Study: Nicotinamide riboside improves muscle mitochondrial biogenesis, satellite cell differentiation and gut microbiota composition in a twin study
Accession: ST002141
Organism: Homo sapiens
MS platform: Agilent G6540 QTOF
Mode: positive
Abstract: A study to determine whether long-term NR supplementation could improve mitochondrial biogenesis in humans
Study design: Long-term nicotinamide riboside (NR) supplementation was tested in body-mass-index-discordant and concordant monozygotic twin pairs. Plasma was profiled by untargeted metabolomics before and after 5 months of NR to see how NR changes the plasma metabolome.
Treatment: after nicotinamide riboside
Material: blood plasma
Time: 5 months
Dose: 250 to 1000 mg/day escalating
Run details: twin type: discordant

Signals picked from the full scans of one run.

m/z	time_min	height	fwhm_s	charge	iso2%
702.163	4.36	6.0e2	4	-	-
688.171	4.36	6.0e2	2	-	-
430.162	4.36	5.7e2	9	-	-
446.134	4.36	5.5e2	10	-	-
870.275	4.36	5.0e2	2	-	-
351.326	4.36	4.2e2	6	-	-
153.138	4.36	4.2e2	10	-	-
192.067	4.37	1.8e3	4	-	-
115.055	4.37	1.6e3	4	-	-
496.164	4.37	1.2e3	4	-	-
157.076	4.37	1.1e3	3	-	-
265.035	4.37	9.7e2	4	-	-
541.231	4.37	7.5e2	4	-	-
223.153	4.37	6.6e2	14	-	-
145.098	4.37	6.5e2	6	-	-
115.087	4.38	1.3e3	4	-	-
129.102	4.38	1.2e3	20	-	-
156.113	4.38	1.0e3	12	-	-
359.123	4.38	8.2e2	4	-	-
222.112	4.38	6.9e2	13	-	-
242.222	4.38	5.3e2	5	-	-
266.223	4.39	7.1e2	14	-	-
262.252	4.39	4.8e2	27	-	-
199.130	4.40	5.9e2	6	-	-
234.221	4.40	5.3e2	10	-	-
96.921	4.40	4.7e2	12	-	-
170.128	4.40	3.8e2	7	-	-
72.080	4.41	1.7e3	3	-	-
282.279	4.41	6.2e2	23	-	-
155.083	4.41	5.0e2	4	-	-
89.059	4.41	3.8e2	5	-	-
428.336	4.42	8.2e2	19	-	-
210.160	4.42	6.7e2	25	-	-
538.538	4.43	5.3e2	10	-	-
299.140	4.43	5.2e2	5	-	-
209.139	4.43	3.9e2	9	-	-
168.123	4.44	1.1e3	9	-	-
358.092	4.44	3.9e2	10	-	-
272.233	4.45	6.4e2	6	-	-
382.379	4.46	7.9e2	8	-	-
122.054	4.46	6.5e2	7	-	-
226.177	4.46	4.0e2	4	-	-
453.339	4.46	3.8e2	6	-	-
114.056	4.47	1.2e3	24	-	-
664.453	4.47	8.5e2	4	-	-
227.171	4.47	7.4e2	9	-	-
428.383	4.47	5.3e2	23	-	-
237.233	4.47	5.1e2	18	-	-
225.126	4.48	6.7e2	10	-	-
288.229	4.48	5.2e2	4	-	-
234.221	4.48	5.0e2	5	-	-
381.338	4.48	4.7e2	12	-	-
223.216	4.48	4.4e2	9	-	-
675.676	4.48	3.7e2	7	-	-
263.139	4.49	1.3e3	2	-	-
527.432	4.49	8.3e2	12	-	-
196.126	4.49	5.0e2	4	-	-
295.210	4.50	6.1e2	12	-	-
151.096	4.52	2.3e3	64	-	-
585.473	4.52	4.1e2	6	-	-
276.196	4.53	7.1e2	26	-	-
256.174	4.53	5.1e2	12	-	-
116.071	4.53	4.7e2	6	-	-
794.548	4.54	8.4e2	3	1	-
257.224	4.54	5.8e2	9	-	-
145.076	4.54	3.9e2	4	-	-
114.064	4.55	9.8e2	6	-	-
394.164	4.55	7.9e2	6	-	-
336.319	4.55	7.1e2	3	-	-
229.197	4.55	5.9e2	9	-	-
391.284	4.56	1.4e3	34	-	-
227.175	4.56	9.3e2	12	-	-
256.177	4.56	5.3e2	4	-	-
377.326	4.57	7.5e2	32	-	-
199.130	4.58	7.5e2	5	-	-
395.357	4.58	7.1e2	9	-	-
145.985	4.58	5.6e2	6	-	-
295.213	4.58	4.5e2	7	-	-
158.067	4.59	1.0e3	11	-	-
223.153	4.59	6.9e2	7	-	-
237.170	4.59	5.7e2	10	-	-
162.125	4.59	5.4e2	8	-	-
347.314	4.59	4.4e2	11	-	-
430.162	4.59	4.3e2	6	-	-
137.070	4.59	4.1e2	5	-	-
170.127	4.59	3.8e2	8	-	-
142.097	4.60	7.3e2	11	-	-
336.312	4.60	6.0e2	7	-	-
243.131	4.60	5.3e2	5	-	-
300.199	4.60	4.8e2	4	-	-
223.217	4.60	4.2e2	7	-	-
224.128	4.61	1.3e3	13	-	-
382.377	4.61	1.1e3	7	-	-
212.144	4.61	1.0e3	8	-	-
241.155	4.61	7.5e2	11	-	-
145.097	4.61	5.7e2	5	-	-
171.150	4.61	4.6e2	5	-	-
133.085	4.61	3.8e2	5	-	-
103.955	4.62	2.1e3	25	-	-
174.124	4.62	7.9e2	5	-	-
425.362	4.62	6.8e2	9	-	-
193.140	4.62	5.0e2	6	-	-
672.523	4.62	4.8e2	17	-	-
266.222	4.62	4.7e2	10	-	-
435.321	4.62	4.7e2	5	-	-
111.092	4.62	4.3e2	9	-	-
196.128	4.62	4.2e2	5	-	-
130.049	4.63	7.3e2	3	-	-
272.235	4.63	6.6e2	5	-	-
497.423	4.63	6.5e2	9	-	-
363.308	4.63	6.1e2	9	-	-
333.300	4.63	4.7e2	10	-	-
708.498	4.63	4.4e2	4	-	-
537.531	4.64	1.0e3	5	-	-
80.948	4.64	8.3e2	18	-	-
244.192	4.64	7.5e2	2	-	-
469.392	4.64	6.7e2	6	-	-
122.055	4.64	6.3e2	7	-	-
179.128	4.64	5.7e2	5	-	-
309.226	4.64	5.2e2	10	-	-
557.442	4.64	4.1e2	4	-	-
239.149	4.65	1.2e3	17	-	-
322.283	4.65	6.5e2	24	-	-
316.321	4.65	4.5e2	4	-	-
90.935	4.65	4.1e2	19	-	-
197.127	4.65	3.9e2	5	-	-
702.534	4.65	3.9e2	12	-	-
180.049	4.67	5.8e2	15	-	-
295.211	4.67	5.3e2	3	-	-
395.352	4.68	7.3e2	7	-	-
406.329	4.68	5.9e2	5	-	-
450.320	4.68	5.4e2	4	-	-
355.281	4.69	8.9e2	11	-	-
1315.746	4.70	1.0e3	10	-	-
1281.247	4.70	6.2e2	9	-	-
444.336	4.70	4.6e2	9	-	-
975.308	4.70	4.4e2	8	-	-
1452.716	4.70	3.7e2	5	-	-
364.931	4.71	8.0e2	4	-	-
400.314	4.71	4.2e2	6	-	-
304.100	4.72	1.4e3	2	-	-
1144.776	4.72	1.4e3	9	-	-
804.839	4.72	7.3e2	9	-	-
369.296	4.72	5.8e2	12	-	-
908.822	4.72	4.5e2	11	-	-
575.412	4.72	4.4e2	6	-	-
65.770	4.72	4.1e2	4	-	-
457.348	4.73	8.2e2	7	-	-
501.373	4.73	5.3e2	6	-	-
385.293	4.74	6.9e2	7	-	-
736.853	4.74	6.5e2	5	-	-
531.384	4.74	5.4e2	6	-	-
55.076	4.74	5.3e2	8	-	-
473.344	4.74	4.7e2	6	-	-
668.867	4.74	4.2e2	5	-	-
399.307	4.75	1.2e3	8	-	-
1451.720	4.75	8.5e2	9	-	-
54.924	4.75	7.2e2	7	-	-
317.192	4.75	3.9e2	5	-	-
92.981	4.75	3.9e2	4	-	-
1248.761	4.75	3.8e2	8	-	-
873.329	4.75	3.8e2	9	-	-
363.928	4.77	8.9e2	9	-	-
1213.268	4.77	5.6e2	6	-	-
89.286	4.77	4.4e2	6	-	-
443.333	4.78	1.7e3	8	-	-
1280.748	4.78	1.0e3	9	-	-
65.019	4.78	9.5e2	4	-	-
1552.698	4.78	8.8e2	7	1	-
941.318	4.78	6.5e2	4	-	-
487.361	4.78	5.9e2	6	-	-
1043.296	4.78	5.7e2	8	2	-
1485.215	4.78	5.4e2	8	-	-
1349.238	4.78	5.2e2	7	2	-
261.129	4.78	5.2e2	7	-	-
1553.202	4.78	5.2e2	9	-	-
1009.312	4.78	4.2e2	5	-	-
140.068	4.79	1.8e3	9	-	-
1212.763	4.79	1.5e3	9	1	-
1008.803	4.79	1.4e3	9	-	-
1076.792	4.79	1.4e3	10	-	-
940.814	4.79	1.4e3	10	-	-
1484.710	4.79	1.1e3	9	1	-
1348.738	4.79	1.1e3	9	1	-
1416.722	4.79	1.0e3	8	1	-
413.323	4.79	6.7e2	8	-	-
429.318	4.79	6.2e2	10	-	-
1587.194	4.79	5.7e2	7	2	-
1315.240	4.79	5.6e2	8	-	-
245.137	4.79	5.5e2	6	-	-
1451.220	4.79	5.4e2	9	-	-
1417.226	4.79	5.2e2	7	2	-
907.316	4.79	4.9e2	4	2	-
1586.691	4.80	1.9e3	9	1	-
872.828	4.80	1.1e3	8	-	-
1077.288	4.80	7.4e2	7	-	-
1179.266	4.80	7.1e2	7	2	-
1519.207	4.80	7.0e2	8	-	-
1383.229	4.80	6.7e2	8	2	-
65.606	4.80	4.6e2	7	-	-
